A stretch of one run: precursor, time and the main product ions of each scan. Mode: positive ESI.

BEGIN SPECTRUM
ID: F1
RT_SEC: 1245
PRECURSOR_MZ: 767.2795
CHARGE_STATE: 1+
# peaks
415.1123;1000, 399.1200;415, 415.7726;46, 433.1387;34, 708.5123;34
END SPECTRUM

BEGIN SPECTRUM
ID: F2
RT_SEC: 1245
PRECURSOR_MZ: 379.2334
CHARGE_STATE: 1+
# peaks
250.0822;1000, 232.0721;821, 361.3128;82, 121.1012;65, 109.0989;60, 123.1142;54, 180.9686;53, 309.0671;50,
136.0452;47, 150.0538;46, 361.2557;43, 263.9097;43
END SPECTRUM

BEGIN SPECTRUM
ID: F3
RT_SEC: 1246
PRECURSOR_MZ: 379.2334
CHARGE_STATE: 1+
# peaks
362.2623;1000, 361.2337;667, 250.1088;192, 319.2880;107, 323.3098;58, 318.1063;46, 333.8754;45, 347.2084;45,
321.3160;42, 279.0254;40, 253.1910;38, 205.1036;35, 259.1064;30, 275.1401;30
END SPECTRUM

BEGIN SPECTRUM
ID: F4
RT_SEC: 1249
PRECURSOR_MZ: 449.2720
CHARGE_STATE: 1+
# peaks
393.2061;1000, 243.0483;792, 431.3544;786, 255.1495;235, 407.3834;173, 439.9553;161, 353.4353;144, 284.2563;141,
373.8317;135, 413.1901;134, 385.3093;116, 216.1637;105, 375.1591;101, 388.9751;88
END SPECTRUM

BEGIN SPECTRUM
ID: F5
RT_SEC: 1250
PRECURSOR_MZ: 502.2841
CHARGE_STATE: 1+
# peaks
459.2421;1000, 441.2319;139, 339.2849;103, 502.2827;63, 120.9646;38
END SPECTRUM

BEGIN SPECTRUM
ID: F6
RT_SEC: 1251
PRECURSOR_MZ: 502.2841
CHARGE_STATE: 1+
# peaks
441.2618;1000, 459.2411;865, 484.2969;191, 485.3508;43
END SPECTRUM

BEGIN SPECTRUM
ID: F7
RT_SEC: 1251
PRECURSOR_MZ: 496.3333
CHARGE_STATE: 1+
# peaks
184.0706;1000, 104.1057;445, 496.3323;187, 478.3222;85, 313.2690;31
END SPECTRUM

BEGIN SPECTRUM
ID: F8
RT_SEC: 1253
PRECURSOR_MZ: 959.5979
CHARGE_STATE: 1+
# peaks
480.3168;1000, 462.3651;245, 339.3572;175, 941.6854;70
END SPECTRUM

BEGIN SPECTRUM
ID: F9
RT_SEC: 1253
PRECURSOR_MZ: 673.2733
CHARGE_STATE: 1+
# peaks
561.1487;1000, 331.0817;877, 505.0868;606, 198.9892;432, 387.1434;275, 275.0197;171, 617.2103;144, 449.0257;122,
239.0433;109, 349.0917;69, 147.1148;51, 175.0131;38
END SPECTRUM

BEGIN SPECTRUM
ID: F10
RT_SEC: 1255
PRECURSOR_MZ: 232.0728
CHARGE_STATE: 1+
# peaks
232.0723;1000, 204.0778;140, 105.0322;110, 174.1252;9, 177.0674;9, 222.0883;7
END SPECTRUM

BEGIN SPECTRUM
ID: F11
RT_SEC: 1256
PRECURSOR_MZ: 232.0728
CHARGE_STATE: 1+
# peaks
214.1820;1000, 215.1953;262, 197.0364;95, 175.1800;90, 174.1551;85, 139.1114;64
END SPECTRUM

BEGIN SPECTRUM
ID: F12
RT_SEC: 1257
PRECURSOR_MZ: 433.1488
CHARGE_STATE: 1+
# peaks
433.1483;1000, 244.9940;173, 377.0867;131, 147.1148;94, 321.0244;90, 98.9830;59, 279.1109;42, 223.0486;40,
215.1399;37, 271.2019;18, 163.0131;15, 189.1614;15, 159.0782;14, 210.9468;12
END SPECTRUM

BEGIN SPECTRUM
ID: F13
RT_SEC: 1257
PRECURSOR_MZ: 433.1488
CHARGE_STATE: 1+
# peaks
377.1160;1000, 335.1427;566, 320.9978;383, 279.0874;280, 215.0922;105, 244.9398;104, 271.1967;73, 222.9895;65,
322.8636;58
END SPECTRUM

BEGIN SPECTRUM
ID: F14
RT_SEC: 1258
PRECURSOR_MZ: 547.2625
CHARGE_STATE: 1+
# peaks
529.4211;1000, 530.3781;861, 491.1770;703, 490.2884;320, 487.3349;235, 528.3859;216, 220.9795;196, 489.2989;155,
485.3085;118, 488.2345;76, 538.5457;63, 164.8961;61, 486.3952;60, 506.1800;58
END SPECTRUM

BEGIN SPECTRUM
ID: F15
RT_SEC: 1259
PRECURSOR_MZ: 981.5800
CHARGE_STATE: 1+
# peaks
459.2421;1000, 339.2856;213, 441.2311;138, 595.2186;137, 274.9528;135, 539.1945;112, 502.2790;79, 859.4683;74,
330.9782;57, 463.2132;49, 292.9646;38, 317.9955;38, 164.0075;35, 184.0693;34
END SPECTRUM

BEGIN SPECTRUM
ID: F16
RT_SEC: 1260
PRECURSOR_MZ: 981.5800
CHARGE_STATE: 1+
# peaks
502.3492;1000, 920.6532;421, 859.5419;196, 459.3359;114, 963.6082;100, 938.7839;67, 441.3935;51, 430.0896;43,
921.7985;42, 902.5884;37, 429.1434;31
END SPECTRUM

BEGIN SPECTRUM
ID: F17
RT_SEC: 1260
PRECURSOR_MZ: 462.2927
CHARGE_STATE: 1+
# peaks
155.0082;1000, 462.2916;737, 308.2904;703, 265.2493;358, 290.2798;154, 339.2841;144, 247.2364;94, 98.9831;93,
121.0997;82, 95.0844;81, 135.1150;80, 180.0392;59, 123.1145;46, 109.1001;44
END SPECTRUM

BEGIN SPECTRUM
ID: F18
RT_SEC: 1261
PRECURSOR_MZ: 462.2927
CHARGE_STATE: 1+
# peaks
419.2466;1000, 444.3860;735, 445.2617;464, 308.3453;207, 404.3504;86, 265.3130;78, 399.2755;67, 433.2808;62,
402.1761;58, 427.3499;55, 406.1774;52, 294.2776;39, 420.2130;34, 275.0752;33
END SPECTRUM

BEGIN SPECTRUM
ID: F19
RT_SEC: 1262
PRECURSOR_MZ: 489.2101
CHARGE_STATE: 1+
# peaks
377.0865;1000, 321.0244;650, 489.2095;277, 433.1482;199, 147.0186;177, 165.0289;48, 117.0086;37, 241.0593;34
END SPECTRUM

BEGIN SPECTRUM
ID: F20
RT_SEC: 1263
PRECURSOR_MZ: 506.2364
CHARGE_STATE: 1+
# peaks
489.2292;1000, 365.2792;219, 488.5201;151, 433.1695;114, 446.4329;40
END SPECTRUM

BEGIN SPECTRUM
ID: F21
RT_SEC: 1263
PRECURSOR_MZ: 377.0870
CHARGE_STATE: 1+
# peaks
321.0246;1000, 377.0868;850, 147.0188;468, 165.0290;140, 241.0592;95, 223.0488;88, 175.0131;85, 117.0086;51
END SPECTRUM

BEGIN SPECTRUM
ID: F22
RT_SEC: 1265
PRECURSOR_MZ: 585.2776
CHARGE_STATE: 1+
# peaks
97.0748;1000, 133.0832;71, 517.8075;52, 219.1711;50, 400.4316;45, 151.1484;44, 290.2327;44, 525.2999;43,
219.7745;43, 110.9179;42, 123.1136;42, 95.0831;40, 309.8819;39, 375.8984;38
END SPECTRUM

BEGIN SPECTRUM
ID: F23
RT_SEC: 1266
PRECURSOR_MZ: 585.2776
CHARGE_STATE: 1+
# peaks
567.4067;1000, 568.4539;617, 525.2543;221, 524.4000;171, 527.4962;143, 566.3525;124, 549.2827;98, 499.6511;89,
550.6151;85, 503.4666;78, 500.3485;68, 526.6607;67, 502.3407;62, 470.5630;59
END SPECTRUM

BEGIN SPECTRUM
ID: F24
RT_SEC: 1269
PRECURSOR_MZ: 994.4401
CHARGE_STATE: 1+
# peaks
977.7594;1000, 975.6989;694, 933.5270;636, 976.7402;582, 935.7261;527, 909.4191;452, 807.2269;348, 865.0585;311,
952.3647;302, 936.3962;291, 953.2689;282, 892.0498;277, 515.4324;276, 896.7262;275
END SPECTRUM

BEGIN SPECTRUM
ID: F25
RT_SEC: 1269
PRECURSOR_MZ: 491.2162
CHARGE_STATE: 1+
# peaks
491.2124;1000, 435.1530;607, 379.0914;389, 378.0893;217, 434.1494;166, 323.0294;95, 322.0269;90, 117.0083;56,
321.0246;50, 377.0857;41, 176.9892;35, 147.0183;26, 184.0712;18
END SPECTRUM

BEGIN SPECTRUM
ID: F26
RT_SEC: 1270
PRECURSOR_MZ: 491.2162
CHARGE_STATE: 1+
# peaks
435.2094;1000, 379.1637;305, 434.2680;265, 378.1188;95, 377.1342;59, 432.9648;42, 383.1333;31
END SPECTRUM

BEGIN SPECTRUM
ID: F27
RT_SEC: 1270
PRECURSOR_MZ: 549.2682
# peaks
184.0706;1000, 462.2610;556, 207.9949;304, 461.2569;240, 104.1058;215, 185.0743;150, 444.2518;124, 342.3030;100,
341.3012;64, 120.9650;54, 531.3557;44, 196.0851;37, 514.1483;36, 376.8701;35
END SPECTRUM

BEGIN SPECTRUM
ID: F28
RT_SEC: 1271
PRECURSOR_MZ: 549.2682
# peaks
531.3003;1000, 530.3209;312, 184.0052;309, 444.3338;286, 462.2144;249, 443.2909;200, 461.2729;129, 433.1887;116,
540.3333;102, 493.0932;93, 207.8886;87, 490.3576;80, 532.3474;79, 504.9276;78
END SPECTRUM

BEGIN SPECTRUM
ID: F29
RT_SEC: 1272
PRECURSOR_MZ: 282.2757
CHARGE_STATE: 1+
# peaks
252.2860;1000, 264.3091;764, 200.2432;369, 97.0906;202, 191.1382;163, 168.9026;129, 277.1117;120, 168.1130;111,
211.2110;88, 135.0984;71, 247.2679;69, 67.0211;68
END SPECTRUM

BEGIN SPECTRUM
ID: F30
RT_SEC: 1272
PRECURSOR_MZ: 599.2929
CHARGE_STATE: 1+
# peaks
219.1711;1000, 163.1093;732, 107.0478;128, 111.0906;90, 184.0712;58, 563.1219;40, 284.3242;40, 237.1594;39,
114.1457;34, 118.8358;34, 374.3629;33, 479.7233;32
END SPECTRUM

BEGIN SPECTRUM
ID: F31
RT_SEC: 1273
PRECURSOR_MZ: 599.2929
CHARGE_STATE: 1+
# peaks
470.2499;1000, 526.4141;583, 582.6274;521, 581.4570;306, 590.3075;291, 563.0225;219, 514.4156;210, 538.7242;161,
539.5372;153, 572.6370;138, 580.4155;125, 478.5587;106, 563.8268;93, 242.1869;86
END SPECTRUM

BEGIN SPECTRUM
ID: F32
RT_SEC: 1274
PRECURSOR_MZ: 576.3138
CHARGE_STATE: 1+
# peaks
433.1756;1000, 559.4641;521, 531.3561;488, 558.4335;201, 514.3839;123, 517.3804;120, 518.4054;96, 567.7742;75,
515.3877;65, 489.3217;59, 541.5114;52, 397.2332;44, 540.2766;43, 383.3500;40
END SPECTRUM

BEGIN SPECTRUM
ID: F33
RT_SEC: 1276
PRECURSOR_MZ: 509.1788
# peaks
453.1536;1000, 335.1237;520, 271.1647;214, 397.0781;165, 279.0813;150, 321.0065;95, 215.0810;82, 491.3227;75,
222.9950;65, 422.3620;62, 241.2826;46, 449.1066;46, 492.3740;36, 445.9778;35
END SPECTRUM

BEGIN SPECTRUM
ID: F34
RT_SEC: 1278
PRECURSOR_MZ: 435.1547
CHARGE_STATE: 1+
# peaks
379.1008;1000, 322.9156;643, 378.1852;327, 337.1334;309, 324.8907;217, 320.9626;154, 335.2772;109, 417.3384;103,
281.1019;103, 210.8619;65, 321.9826;60, 228.9505;52, 279.1301;44, 280.0436;42
END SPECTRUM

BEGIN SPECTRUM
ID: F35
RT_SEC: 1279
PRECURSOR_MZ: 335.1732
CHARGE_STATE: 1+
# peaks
279.0758;1000, 243.1364;408, 271.2285;328, 317.2173;203, 277.1258;200, 223.0184;132, 215.1463;90, 305.1295;66,
281.2241;60, 299.2458;41, 293.2204;35, 251.1874;33
END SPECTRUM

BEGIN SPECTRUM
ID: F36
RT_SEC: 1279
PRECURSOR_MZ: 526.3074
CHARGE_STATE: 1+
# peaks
106.0485;1000, 341.3004;979, 133.0841;945, 177.1095;174, 155.0081;160, 170.1513;139, 465.2179;102, 354.2959;90,
173.0183;69, 98.9829;63, 97.0998;54, 104.1058;51, 355.9212;51, 423.2174;50
END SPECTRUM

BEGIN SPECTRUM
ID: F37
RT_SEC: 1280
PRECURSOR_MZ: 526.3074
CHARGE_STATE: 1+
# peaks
509.4140;1000, 508.3467;862, 341.2813;190, 327.2134;98, 421.2952;60, 517.7971;34
END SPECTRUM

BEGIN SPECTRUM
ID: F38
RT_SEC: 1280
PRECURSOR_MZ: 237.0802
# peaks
195.0334;1000, 116.9666;549, 237.0803;127, 134.9769;86
END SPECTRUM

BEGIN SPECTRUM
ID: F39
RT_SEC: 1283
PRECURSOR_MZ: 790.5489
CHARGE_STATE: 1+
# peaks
605.6486;1000, 773.7346;221, 772.8145;109, 730.7145;69, 705.5111;69, 184.0734;64, 692.4637;62, 552.4121;56,
591.4839;51, 746.4376;47, 731.4773;46, 560.6622;42, 508.4682;41, 760.3599;40
END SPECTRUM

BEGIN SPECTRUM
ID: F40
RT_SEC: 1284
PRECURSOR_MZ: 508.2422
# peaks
421.3453;1000, 491.3216;593, 490.3571;427, 463.0738;309, 445.0865;291, 448.1925;176, 499.3119;122, 223.0504;87,
462.2899;81, 367.3300;65, 428.4695;61, 464.0759;61, 447.2663;56, 465.1393;54
END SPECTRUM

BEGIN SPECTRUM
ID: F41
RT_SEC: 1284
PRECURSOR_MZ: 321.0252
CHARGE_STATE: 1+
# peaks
147.0189;1000, 321.0248;763, 165.0292;302, 175.0133;217, 241.0594;117, 254.9786;47
END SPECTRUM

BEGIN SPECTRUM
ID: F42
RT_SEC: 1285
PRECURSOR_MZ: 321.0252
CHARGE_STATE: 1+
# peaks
147.0032;1000, 241.0417;609, 254.9926;128, 302.7898;101, 174.9781;65, 223.0910;64, 209.0268;63, 239.0236;53,
211.0338;47, 143.0917;45, 161.1622;44, 165.0730;39, 241.7997;30
END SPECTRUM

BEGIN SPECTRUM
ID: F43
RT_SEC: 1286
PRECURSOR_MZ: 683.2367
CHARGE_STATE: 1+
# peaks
194.9795;1000, 627.2766;132, 665.3850;76, 666.4542;42, 623.1074;37
END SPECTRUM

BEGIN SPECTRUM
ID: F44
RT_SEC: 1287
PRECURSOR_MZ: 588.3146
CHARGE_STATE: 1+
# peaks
100.1109;1000, 433.1483;229, 377.0859;106, 244.9936;42, 229.1399;30, 284.2625;30
END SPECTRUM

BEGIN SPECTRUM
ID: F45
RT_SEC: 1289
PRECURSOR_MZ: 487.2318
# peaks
281.0031;1000, 235.1069;582, 431.1819;85, 217.1042;43
END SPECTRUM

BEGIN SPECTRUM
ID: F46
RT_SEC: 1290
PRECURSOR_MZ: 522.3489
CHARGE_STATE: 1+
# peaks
184.0707;1000, 104.1057;461, 522.3477;159, 504.3375;87
END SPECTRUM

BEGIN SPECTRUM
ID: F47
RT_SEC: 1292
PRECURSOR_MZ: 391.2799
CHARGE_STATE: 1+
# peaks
279.0908;1000, 148.9623;420, 373.3692;226, 167.0798;125, 261.0645;92, 113.1323;78, 317.3161;62, 355.2240;53,
335.1644;47, 345.3088;37, 167.8873;31
END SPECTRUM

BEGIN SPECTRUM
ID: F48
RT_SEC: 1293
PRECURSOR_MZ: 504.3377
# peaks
445.2628;1000, 104.1057;380, 504.3357;328
END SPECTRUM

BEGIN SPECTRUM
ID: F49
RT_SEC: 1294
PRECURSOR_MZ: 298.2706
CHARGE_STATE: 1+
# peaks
298.2701;1000, 158.1881;120, 95.0843;79, 109.0998;51, 123.1153;29, 211.2022;22, 111.1154;15, 97.1000;15,
137.1304;11
END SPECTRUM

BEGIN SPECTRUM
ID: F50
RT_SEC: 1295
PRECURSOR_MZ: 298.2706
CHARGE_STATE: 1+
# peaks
88.1133;1000, 263.2090;110, 211.2499;109, 158.1546;90, 281.1525;73, 220.1503;56
END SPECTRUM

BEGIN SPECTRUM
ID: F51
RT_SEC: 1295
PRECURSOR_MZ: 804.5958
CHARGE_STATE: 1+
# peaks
133.0842;1000, 177.1096;251, 184.0710;195, 117.0896;153, 131.0688;62, 97.1000;51, 111.1152;50, 175.0941;33
END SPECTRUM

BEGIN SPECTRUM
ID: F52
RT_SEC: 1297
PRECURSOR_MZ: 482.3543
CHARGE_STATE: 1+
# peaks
104.1057;1000, 482.3534;408, 184.0707;174, 124.9982;36
END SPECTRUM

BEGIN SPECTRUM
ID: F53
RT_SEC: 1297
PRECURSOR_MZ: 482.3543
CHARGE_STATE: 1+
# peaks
104.0580;1000, 465.3895;349, 464.2907;72, 184.0234;39, 423.3770;38
END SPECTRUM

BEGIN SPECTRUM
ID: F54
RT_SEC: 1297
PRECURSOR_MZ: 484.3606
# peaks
104.1057;1000, 484.3593;825, 105.1090;368, 184.0708;108, 185.0747;44, 186.0749;37, 106.1092;34
END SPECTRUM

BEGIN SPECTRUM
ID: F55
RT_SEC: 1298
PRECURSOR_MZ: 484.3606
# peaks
104.0852;1000, 467.3538;367, 105.0560;311, 466.4066;117, 424.3243;33
END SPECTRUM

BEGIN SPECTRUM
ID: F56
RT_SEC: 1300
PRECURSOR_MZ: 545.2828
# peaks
486.2597;1000, 104.1057;854, 485.2563;625, 235.1061;482, 283.2590;452, 146.9797;449, 187.1303;336, 281.0656;296,
487.2309;288, 353.1839;182, 339.2852;146, 217.0957;144, 284.2632;116, 184.0706;105
END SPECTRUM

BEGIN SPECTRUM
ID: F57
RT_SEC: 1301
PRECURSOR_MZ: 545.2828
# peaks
487.2483;1000, 486.3152;242, 527.3440;187, 485.3575;173, 283.2766;74, 489.1833;70, 510.1710;54, 528.4803;51,
536.7183;46, 353.1879;43, 187.0137;42, 509.3519;32
END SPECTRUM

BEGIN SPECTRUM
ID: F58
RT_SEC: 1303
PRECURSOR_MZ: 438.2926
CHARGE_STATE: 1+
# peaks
266.2805;1000, 284.2909;429, 420.2819;194, 438.2916;194, 364.2564;122, 155.0084;30
END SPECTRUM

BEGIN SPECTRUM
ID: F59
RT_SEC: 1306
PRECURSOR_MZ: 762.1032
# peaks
744.5684;1000, 745.6123;224, 197.9944;164, 183.9748;69, 577.6132;65, 743.6221;62, 548.3469;39, 700.7557;39,
285.2863;35
END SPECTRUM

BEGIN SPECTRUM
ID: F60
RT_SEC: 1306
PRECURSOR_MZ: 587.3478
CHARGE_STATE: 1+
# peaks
261.0334;1000, 98.9830;791, 109.0271;468, 283.2592;417, 229.1403;353, 163.0580;287, 127.0372;144, 155.0083;126,
443.2462;100, 284.2621;86, 173.0186;86, 145.0475;86, 104.1059;64, 483.2271;63
END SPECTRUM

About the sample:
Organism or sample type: Homo sapiens
MS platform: LTQ Orbitrap Velos
Preparation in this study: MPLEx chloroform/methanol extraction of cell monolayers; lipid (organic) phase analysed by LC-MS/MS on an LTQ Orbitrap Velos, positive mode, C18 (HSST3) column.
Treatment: pandemic H1N1 influenza virus (Cal04)
Time: 7 h
Extract: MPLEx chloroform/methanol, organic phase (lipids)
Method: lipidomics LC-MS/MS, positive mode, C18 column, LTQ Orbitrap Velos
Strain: Calu-3
Material: cultured lung cells, lipid extract
Data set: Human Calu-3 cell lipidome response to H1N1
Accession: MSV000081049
